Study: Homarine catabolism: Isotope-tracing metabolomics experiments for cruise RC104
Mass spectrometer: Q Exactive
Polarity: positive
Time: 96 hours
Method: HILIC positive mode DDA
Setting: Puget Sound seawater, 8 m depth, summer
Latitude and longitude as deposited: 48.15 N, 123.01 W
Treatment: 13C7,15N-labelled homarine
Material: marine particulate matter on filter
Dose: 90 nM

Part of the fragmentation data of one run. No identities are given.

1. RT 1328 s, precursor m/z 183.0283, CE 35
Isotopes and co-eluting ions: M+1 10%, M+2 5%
(155.0068 999), (136.9964 839), (178.0228 497), (160.0122 304), (154.0102 53), (153.0095 45), (136.0000 36), (118.9861 35)

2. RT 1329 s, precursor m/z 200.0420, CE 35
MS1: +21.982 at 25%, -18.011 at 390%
(177.0262 999), (154.0103 736), (194.9864 622), (159.0157 600), (135.9997 527), (150.9764 436), (176.9802 280), (132.9659 193), (168.9867 150), (176.9886 146), (134.9630 136), (176.9510 130), (134.0128 118), (135.9912 111), (152.9738 110), (127.1562 101), (176.0250 98), (98.0840 97)

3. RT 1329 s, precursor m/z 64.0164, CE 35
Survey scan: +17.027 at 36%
(51.9253 999)

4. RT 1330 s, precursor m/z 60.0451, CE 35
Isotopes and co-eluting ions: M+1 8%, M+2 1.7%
(60.0451 999), (60.0815 9)

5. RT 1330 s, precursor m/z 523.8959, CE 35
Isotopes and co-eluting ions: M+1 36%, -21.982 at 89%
(272.9613 999), (91.0004 223), (387.7193 220), (382.3076 204), (219.9699 202), (386.8970 193), (129.1701 189), (230.8091 183), (307.0355 173), (52.0539 155)

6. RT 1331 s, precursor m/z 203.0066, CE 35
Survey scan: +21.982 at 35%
(179.9905 999), (198.0013 569), (100.0248 354), (156.9745 320), (197.9915 306), (174.9852 236), (179.9811 223), (128.9537 206), (161.0959 186), (118.0350 155), (180.0196 105), (156.9677 84), (180.0107 76), (182.9856 62), (97.9374 55), (50.0741 54), (101.1149 53), (67.0038 52)

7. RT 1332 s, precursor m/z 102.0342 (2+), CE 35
(97.0080 999), (60.9584 788), (79.0185 510), (56.9655 281), (88.0236 238), (74.0607 237), (120.0237 207), (74.0972 119), (76.5158 112), (78.9977 97), (67.5106 61), (58.0660 52), (59.0612 47), (70.0134 39), (148.8851 39), (86.8147 37), (70.4810 35), (90.5268 35)

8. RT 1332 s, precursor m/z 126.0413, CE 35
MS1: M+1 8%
(102.0223 999), (121.0152 931), (103.0257 782), (121.0359 743), (101.0254 705), (120.0325 641), (119.0356 606), (85.0515 237), (84.9602 186), (120.0147 135), (109.9850 127), (118.0355 117), (83.0678 117), (72.9323 91)

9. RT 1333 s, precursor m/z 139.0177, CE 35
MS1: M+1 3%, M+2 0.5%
(56.9656 999), (134.0126 380), (116.0022 196), (97.9920 185), (67.0316 138), (57.0138 125), (69.8986 112)

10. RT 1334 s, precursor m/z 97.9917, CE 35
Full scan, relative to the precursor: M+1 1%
(56.9655 999)

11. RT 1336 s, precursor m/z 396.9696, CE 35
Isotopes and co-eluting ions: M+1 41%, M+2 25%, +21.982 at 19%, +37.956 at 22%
(217.1857 999), (192.9895 488), (216.0059 481), (370.8977 354), (211.0000 256), (378.8468 251), (326.8850 242), (234.0164 223), (301.9791 214), (274.9597 171), (341.6778 166), (391.8643 159), (252.0855 154), (155.8573 152), (255.8923 149), (354.8399 144)

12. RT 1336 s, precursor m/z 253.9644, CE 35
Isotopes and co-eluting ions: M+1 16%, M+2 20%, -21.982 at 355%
(212.9381 999), (230.9487 976), (248.9467 559), (253.9647 126), (225.7945 48), (75.9933 37), (150.0581 37), (76.0089 37)

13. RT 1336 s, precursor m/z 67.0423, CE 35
(67.0424 999), (53.4908 820)

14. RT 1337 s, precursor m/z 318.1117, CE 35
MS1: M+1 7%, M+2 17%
(313.1064 999), (290.0904 798), (295.0959 728), (248.0438 450), (254.0331 241), (270.0644 206), (272.0797 172), (272.0437 159), (288.0752 148), (230.0330 144), (318.1114 123), (268.0490 107), (219.0171 80), (201.0065 70), (286.0587 63), (128.0557 38)

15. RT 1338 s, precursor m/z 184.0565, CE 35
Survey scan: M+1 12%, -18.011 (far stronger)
(137.9974 999), (156.0078 986), (161.0407 593), (179.0237 529), (155.0068 400), (161.0136 365), (117.0512 360), (136.9963 338), (135.0614 310), (136.0455 305), (118.0351 267), (179.0513 231), (178.0230 156), (143.0303 135), (161.0591 122), (143.0484 114), (119.9875 102), (160.0125 93)

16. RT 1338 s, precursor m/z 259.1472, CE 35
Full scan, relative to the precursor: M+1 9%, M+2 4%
(212.9763 999), (235.9921 827), (212.9889 761), (209.9677 379), (236.0051 328), (219.1187 248), (219.1066 220), (253.9809 205), (194.9784 190), (230.9437 160), (217.1592 158), (212.9639 155), (191.9573 153), (103.8696 129), (231.1168 126), (70.0818 119), (250.1796 112), (66.9879 96)

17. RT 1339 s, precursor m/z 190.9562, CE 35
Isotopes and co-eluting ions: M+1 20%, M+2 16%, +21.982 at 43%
(190.9564 999), (117.0743 73), (66.9320 57), (116.0708 53), (75.9420 49), (96.0337 42), (135.1518 40), (83.0020 39), (126.9994 39), (83.0250 38)

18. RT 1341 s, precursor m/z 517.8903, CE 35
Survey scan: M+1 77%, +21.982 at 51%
(339.9199 999), (266.9577 980), (380.8899 917), (61.8965 899), (316.0840 898), (354.8948 879), (252.8649 877), (350.3849 870), (360.2659 843), (280.1169 817), (154.0645 774), (81.9118 770), (447.8428 748), (220.1021 735), (292.7715 704), (55.0663 674)

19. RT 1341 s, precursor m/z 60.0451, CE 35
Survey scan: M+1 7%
(60.0451 999), (60.0815 8)

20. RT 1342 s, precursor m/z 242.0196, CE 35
(195.9877 999), (213.9985 670), (218.9663 394), (219.0040 389), (237.0150 356), (236.9474 242), (194.9869 224), (213.9890 194), (212.9976 161), (231.9999 70), (150.9767 65), (151.9773 55), (198.9588 53), (62.0469 43)

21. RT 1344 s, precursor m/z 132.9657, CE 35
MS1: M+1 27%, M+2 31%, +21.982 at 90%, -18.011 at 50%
(72.0815 999), (85.2313 685), (70.0369 607), (84.5520 603), (73.6841 599), (57.4739 588), (63.3910 563), (60.3256 551), (110.2739 535), (61.2787 501), (62.7209 496), (56.6919 492)

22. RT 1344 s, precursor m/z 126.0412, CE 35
(121.0151 999), (102.0223 914), (101.0254 768), (120.0327 758), (121.0358 635), (103.0255 610), (119.0358 594), (85.0514 171), (103.0194 160), (120.0144 126), (75.9416 97), (124.0417 95), (75.8920 94)

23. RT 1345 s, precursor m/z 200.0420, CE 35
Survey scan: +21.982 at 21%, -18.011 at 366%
(177.0264 999), (194.9870 692), (154.0103 580), (159.0159 532), (135.9998 444), (150.9765 311), (176.9803 246), (176.0259 181), (132.9660 179), (200.0424 140), (134.9994 136), (153.0095 119), (135.9921 109), (152.9741 105), (168.9873 104), (66.9406 86), (74.0974 81), (147.0101 75)

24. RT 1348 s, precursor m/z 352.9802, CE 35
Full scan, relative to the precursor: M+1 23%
(192.9894 999), (217.1837 899), (211.0001 890), (216.0053 828), (234.0161 526), (326.8854 304), (239.0207 208), (349.9181 185), (86.9764 180), (94.0043 166), (124.1655 158), (50.9739 152), (181.7799 151), (76.0790 149), (89.8809 147), (95.9905 138)

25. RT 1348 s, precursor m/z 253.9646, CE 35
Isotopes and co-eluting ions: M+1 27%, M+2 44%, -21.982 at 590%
(212.9382 999), (230.9486 995), (248.9467 533), (253.9645 147), (66.9554 46), (170.0892 45), (120.8972 44), (175.1769 41), (92.0828 41), (161.0819 40)

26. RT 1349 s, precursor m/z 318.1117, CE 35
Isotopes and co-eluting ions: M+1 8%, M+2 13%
(313.1063 999), (290.0903 634), (295.0956 616), (248.0437 411), (254.0328 230), (270.0645 183), (288.0747 165), (272.0799 161), (272.0435 143), (318.1123 118), (230.0329 107), (268.0490 92), (219.0174 91), (220.1869 52), (286.0593 45), (201.0069 42), (294.9359 34), (277.0851 33)

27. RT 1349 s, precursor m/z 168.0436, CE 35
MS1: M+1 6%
(145.0277 999), (102.0223 748), (120.0327 588), (163.0382 334), (122.0119 285), (140.0223 140), (168.0440 80), (84.0119 76), (163.0203 73), (125.0381 47), (121.9935 44), (143.0484 42), (104.0015 36), (140.0038 33)

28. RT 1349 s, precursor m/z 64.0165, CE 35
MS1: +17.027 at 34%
(53.8158 999)

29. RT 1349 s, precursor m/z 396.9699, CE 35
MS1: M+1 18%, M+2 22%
(192.9897 999), (370.8984 854), (210.9995 697), (234.0164 471), (383.4495 447), (216.0057 440), (131.9681 429), (326.8854 396), (53.9795 357)

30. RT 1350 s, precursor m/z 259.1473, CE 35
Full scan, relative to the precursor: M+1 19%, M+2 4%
(212.9761 999), (212.9887 809), (235.9921 807), (236.0045 413), (219.8772 411), (209.9681 264), (194.9784 215), (230.9993 184), (230.9318 175), (230.9431 163), (253.9686 154), (212.9656 150), (217.1580 148), (235.9706 132), (217.9936 123), (130.0869 122), (70.0777 114), (100.1130 106)

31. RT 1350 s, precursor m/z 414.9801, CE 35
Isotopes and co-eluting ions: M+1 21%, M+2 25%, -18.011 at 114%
(251.9810 999), (119.0857 778), (274.9963 507), (344.8826 417), (206.0943 277), (238.8872 274), (138.1367 268), (403.8484 263), (276.7681 256), (204.0802 250), (99.0230 249), (268.0643 248), (189.1745 241), (75.9256 238), (185.0767 237), (56.0538 226)

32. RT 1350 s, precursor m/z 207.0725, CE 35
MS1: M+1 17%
(143.0302 999), (198.9709 607), (118.0352 397), (161.0407 356), (179.0058 319), (69.8922 275), (72.9629 250), (88.9639 230), (75.0871 223), (90.9349 223), (55.0501 211), (90.8666 205)

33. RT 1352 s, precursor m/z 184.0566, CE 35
(156.0077 999), (137.9974 852), (179.0237 455), (161.0406 433), (155.0067 384), (135.0614 318), (136.9962 315), (117.0511 304), (136.0455 302), (161.0133 298), (118.0352 265), (143.0300 193), (179.0511 178), (178.0233 119), (161.0589 113), (119.9877 102), (143.0485 100), (160.0123 70)

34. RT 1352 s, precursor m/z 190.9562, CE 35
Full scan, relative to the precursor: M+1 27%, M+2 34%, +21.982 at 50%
(190.9565 999), (164.2096 39), (54.9632 33), (136.1371 33)

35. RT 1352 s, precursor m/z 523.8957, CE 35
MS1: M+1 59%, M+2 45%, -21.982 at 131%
(272.9620 999), (323.3062 242), (269.0237 230), (425.8651 222), (409.3554 220)

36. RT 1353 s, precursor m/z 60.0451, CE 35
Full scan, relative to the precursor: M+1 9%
(60.0451 999), (60.0815 9)

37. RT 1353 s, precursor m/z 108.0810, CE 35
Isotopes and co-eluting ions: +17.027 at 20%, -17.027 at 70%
(108.0811 999), (72.8975 29), (58.9707 28), (72.9317 27)

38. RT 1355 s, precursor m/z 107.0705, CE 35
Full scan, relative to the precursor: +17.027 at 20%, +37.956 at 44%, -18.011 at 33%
(91.0548 999), (87.0552 500)

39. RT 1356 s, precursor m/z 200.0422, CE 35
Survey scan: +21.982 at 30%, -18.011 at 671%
(177.0262 999), (154.0101 653), (194.9867 548), (159.0159 516), (135.9996 459), (150.9767 298), (132.9658 232), (176.9802 137), (135.9917 135), (153.0094 130), (134.9993 130), (152.9740 117), (176.9880 100), (168.9869 95), (158.0150 93), (66.9111 91), (170.9840 89), (173.9927 76)

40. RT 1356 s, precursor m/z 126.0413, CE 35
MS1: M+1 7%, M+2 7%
(102.0223 999), (121.0150 859), (120.0328 712), (103.0257 681), (101.0254 676), (121.0361 564), (119.0359 406), (85.0513 274), (103.0193 170), (100.0248 165), (120.0141 160), (103.0050 117), (97.1210 111)

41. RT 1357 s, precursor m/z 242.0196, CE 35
(195.9878 999), (213.9984 800), (218.9662 447), (219.0038 400), (237.0149 272), (194.9869 260), (213.9888 235), (236.9473 210), (212.9978 142), (236.9679 131), (231.9995 72), (151.9773 63), (172.1165 60), (174.9558 59), (75.9303 47), (66.9479 45)

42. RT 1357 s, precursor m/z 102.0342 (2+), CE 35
(97.0080 999), (60.9584 702), (88.0236 211), (79.0185 204), (56.9656 170), (120.0237 170), (74.0606 120), (67.5105 85), (74.0970 73), (58.0658 59), (78.9976 57), (76.5157 56), (59.0611 51), (120.0326 50)

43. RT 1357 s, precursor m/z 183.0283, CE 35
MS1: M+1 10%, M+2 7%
(155.0068 999), (136.9963 789), (178.0228 497), (160.0122 286), (154.0103 53), (135.9998 41), (118.9862 39), (153.0096 34)

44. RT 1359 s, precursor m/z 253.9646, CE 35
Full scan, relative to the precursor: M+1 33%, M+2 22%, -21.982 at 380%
(230.9487 999), (212.9382 862), (248.9468 536), (253.9639 70), (61.9580 38), (82.1012 38), (158.8690 37), (142.0507 36)

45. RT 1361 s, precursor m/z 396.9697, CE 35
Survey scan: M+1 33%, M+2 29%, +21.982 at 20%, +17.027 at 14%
(216.0052 999), (192.9895 985), (210.9996 708), (326.8864 495), (370.8980 479), (234.0160 402), (382.3524 364), (185.0019 314), (90.0388 311), (211.9474 306), (267.2810 290), (163.1633 267)

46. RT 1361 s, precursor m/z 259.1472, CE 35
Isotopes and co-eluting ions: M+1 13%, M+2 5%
(212.9763 999), (235.9921 719), (212.9888 695), (236.0045 394), (209.9675 270), (212.9603 196), (230.9325 152), (253.9801 140), (230.9989 132), (230.9438 130), (217.9947 113), (210.9641 107), (217.1582 107), (189.1640 105), (64.0702 104), (235.9709 104), (87.8757 87), (131.1393 85)

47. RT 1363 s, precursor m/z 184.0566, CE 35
(156.0078 999), (137.9974 721), (161.0407 526), (179.0238 431), (117.0511 407), (155.0067 351), (135.0615 314), (136.9963 292), (161.0134 283), (118.0351 268), (136.0455 247), (179.0511 226), (143.0304 158), (178.0231 122), (119.9878 100), (143.0486 100), (161.0590 83), (100.0249 68)

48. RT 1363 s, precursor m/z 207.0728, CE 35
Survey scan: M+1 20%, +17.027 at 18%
(143.0301 999), (198.9705 612), (161.0407 414), (100.0246 332), (127.0632 255), (57.9833 246), (75.8856 230), (50.9659 223), (107.1001 220), (171.0435 220), (75.9445 188)

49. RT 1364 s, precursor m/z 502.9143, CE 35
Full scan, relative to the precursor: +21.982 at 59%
(251.9801 999), (233.9695 619), (408.7151 524), (391.8727 516), (323.1601 513), (459.0670 499), (93.0012 489), (130.0150 481), (455.2107 473), (313.9581 440), (182.2121 435)

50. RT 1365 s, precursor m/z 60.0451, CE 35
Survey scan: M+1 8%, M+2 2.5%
(60.0451 999), (60.0815 6)

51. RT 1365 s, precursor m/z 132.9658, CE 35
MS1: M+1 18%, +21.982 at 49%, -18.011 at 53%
(72.0814 999), (100.9694 390), (75.9249 368), (71.0231 320), (53.9264 317), (73.9753 280)

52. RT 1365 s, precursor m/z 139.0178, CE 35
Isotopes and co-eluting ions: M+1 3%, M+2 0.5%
(56.9656 999), (116.0023 401), (134.0127 297), (97.9918 286), (98.0192 124), (57.8927 110)

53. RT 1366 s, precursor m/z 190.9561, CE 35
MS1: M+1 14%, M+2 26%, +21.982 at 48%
(190.9563 999), (119.9071 33), (148.1120 32), (111.0427 29), (146.8171 26), (115.8975 26)

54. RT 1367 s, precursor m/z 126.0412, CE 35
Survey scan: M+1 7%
(121.0150 999), (102.0223 775), (101.0253 709), (120.0326 649), (103.0256 595), (121.0359 539), (119.0356 467), (85.0515 222), (103.0194 127), (120.0144 124), (84.9603 123), (100.0248 107), (83.0151 99), (77.0258 91), (124.0415 87)

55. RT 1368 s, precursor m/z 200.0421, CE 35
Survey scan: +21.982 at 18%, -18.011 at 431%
(177.0262 999), (154.0102 709), (194.9868 674), (159.0157 599), (135.9997 578), (150.9766 292), (176.0252 155), (176.9810 149), (132.9664 130), (152.9737 108), (176.9884 106), (134.9991 105), (153.0096 102), (74.0970 99), (168.9872 95), (135.9917 79), (117.9816 78), (151.9767 76)

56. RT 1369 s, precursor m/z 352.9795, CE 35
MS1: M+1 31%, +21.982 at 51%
(216.0053 999), (192.9896 871), (210.9999 831), (234.0162 391), (239.0217 335), (66.8907 156), (326.8858 150), (205.2415 142), (90.8870 122)

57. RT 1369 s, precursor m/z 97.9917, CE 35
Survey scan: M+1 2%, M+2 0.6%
(56.9656 999)

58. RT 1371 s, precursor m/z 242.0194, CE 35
(195.9878 999), (213.9983 812), (218.9663 430), (219.0040 390), (237.0144 352), (213.9889 245), (236.9469 168), (236.9680 140), (194.9868 113), (212.9979 110), (150.9761 69), (174.9558 55), (174.9931 55), (133.9670 53), (226.9704 49), (99.8773 43), (219.0873 42), (104.8508 41)

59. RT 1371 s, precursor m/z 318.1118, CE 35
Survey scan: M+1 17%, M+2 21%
(313.1064 999), (295.0957 770), (290.0905 737), (248.0437 473), (254.0332 255), (288.0746 166), (272.0800 160), (270.0644 147), (272.0435 141), (318.1117 119), (230.0330 96), (219.0175 80), (268.0491 67), (201.0070 65), (286.0598 56), (218.9804 54), (146.0666 46), (277.0854 36)

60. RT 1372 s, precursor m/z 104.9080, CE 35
(104.9082 999), (87.0557 37), (72.8992 35), (68.0132 34), (72.9075 32), (67.0210 32), (61.9064 30)

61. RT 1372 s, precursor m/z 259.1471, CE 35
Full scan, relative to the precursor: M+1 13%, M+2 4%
(212.9887 999), (212.9765 616), (235.9920 565), (236.0048 486), (219.8782 319), (209.9679 249), (230.9993 209), (230.9324 154), (217.9940 147), (212.9616 132), (254.0152 130), (194.9784 126), (253.9803 125), (191.9567 116), (248.9431 104), (145.0403 91), (171.9553 84), (62.9723 84)

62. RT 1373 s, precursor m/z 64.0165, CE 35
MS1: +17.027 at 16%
(52.0430 999), (51.6295 993), (55.0856 956)

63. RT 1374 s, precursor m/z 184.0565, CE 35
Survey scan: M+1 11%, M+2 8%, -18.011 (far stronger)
(156.0078 999), (137.9974 841), (161.0407 581), (179.0239 406), (155.0068 398), (117.0512 384), (161.0134 335), (135.0615 315), (118.0351 308), (136.9962 275), (136.0456 253), (143.0301 200), (179.0513 189), (143.0485 127), (119.9877 113), (161.0592 106), (100.0247 99), (178.0230 99)

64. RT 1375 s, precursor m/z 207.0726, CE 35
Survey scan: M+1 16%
(143.0303 999), (161.0409 588), (198.9706 496), (118.0353 405), (100.0247 356), (66.9885 240), (56.9243 228)

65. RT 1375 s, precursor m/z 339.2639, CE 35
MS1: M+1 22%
(266.9579 999), (312.9080 622), (289.9398 421), (276.1961 391), (304.9168 338), (290.9363 284), (161.0961 283), (234.1854 277), (286.9070 223), (186.8283 222), (267.9583 221), (312.9390 205), (63.9510 174), (155.1095 169)

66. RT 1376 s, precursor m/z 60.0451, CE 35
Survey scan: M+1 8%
(60.0451 999), (60.0815 8)

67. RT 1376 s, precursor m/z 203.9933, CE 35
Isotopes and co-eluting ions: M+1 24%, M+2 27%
(154.9981 999), (178.0141 553), (173.0088 281), (180.9086 84), (198.9195 75), (199.0024 40), (160.0037 40), (180.9773 38), (136.9878 37), (180.9917 35), (196.0247 32), (198.9880 30)

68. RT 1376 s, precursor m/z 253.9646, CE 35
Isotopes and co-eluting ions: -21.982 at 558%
(230.9489 999), (212.9384 863), (248.9468 667), (214.0379 375), (214.0510 177), (253.9647 103), (137.0961 48), (69.8772 46), (72.9475 44), (72.9063 43), (55.8935 42), (105.0082 38), (69.8998 37), (72.8824 37), (72.8802 34), (140.0540 33)

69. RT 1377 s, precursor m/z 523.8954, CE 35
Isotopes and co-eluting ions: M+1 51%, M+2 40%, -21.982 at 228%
(216.0758 999), (272.9618 770), (216.0885 474), (301.9986 238), (378.7821 232), (362.1467 218), (321.8165 217), (511.4754 199), (223.9838 185), (66.9415 179), (202.0930 167)

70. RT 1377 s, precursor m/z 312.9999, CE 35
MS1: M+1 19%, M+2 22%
(176.0254 999), (158.0150 606), (134.9992 444), (91.0547 341), (153.0095 303), (199.0417 274), (289.9261 256), (286.9059 243), (181.0311 242), (304.9177 217), (271.9307 199), (149.0231 182), (307.9367 156), (196.9840 141), (193.8089 140), (104.0091 129), (124.9622 129), (172.9707 125)

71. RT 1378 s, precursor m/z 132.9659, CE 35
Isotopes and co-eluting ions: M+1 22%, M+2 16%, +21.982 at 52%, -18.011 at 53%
(72.0815 999), (88.0221 578), (52.9427 562), (85.9319 560), (71.0453 553)

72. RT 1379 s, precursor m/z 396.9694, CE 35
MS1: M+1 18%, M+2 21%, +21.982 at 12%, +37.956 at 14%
(192.9897 999), (216.0064 999), (211.0000 921), (326.8864 605), (234.0159 509), (370.9003 487), (214.0682 478), (146.8686 411), (298.2491 410), (139.8655 407), (70.0479 371), (152.8663 348), (51.9893 330)

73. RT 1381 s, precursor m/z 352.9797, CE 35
(192.9894 999), (216.0052 792), (211.0000 659), (234.0154 588), (239.0207 217), (248.9294 131), (240.7616 118), (338.3142 107), (308.8862 102), (157.8290 100), (149.9384 98), (175.0760 97), (138.0191 90)

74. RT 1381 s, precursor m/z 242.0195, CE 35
(195.9878 999), (213.9984 777), (219.0040 451), (218.9664 382), (237.0146 341), (212.9980 196), (194.9866 190), (218.7627 178), (213.9889 168), (236.9677 137), (236.9479 88), (210.9641 87), (151.9773 84), (231.9994 72), (150.9763 63), (236.0142 50), (123.9525 46), (192.9898 45)
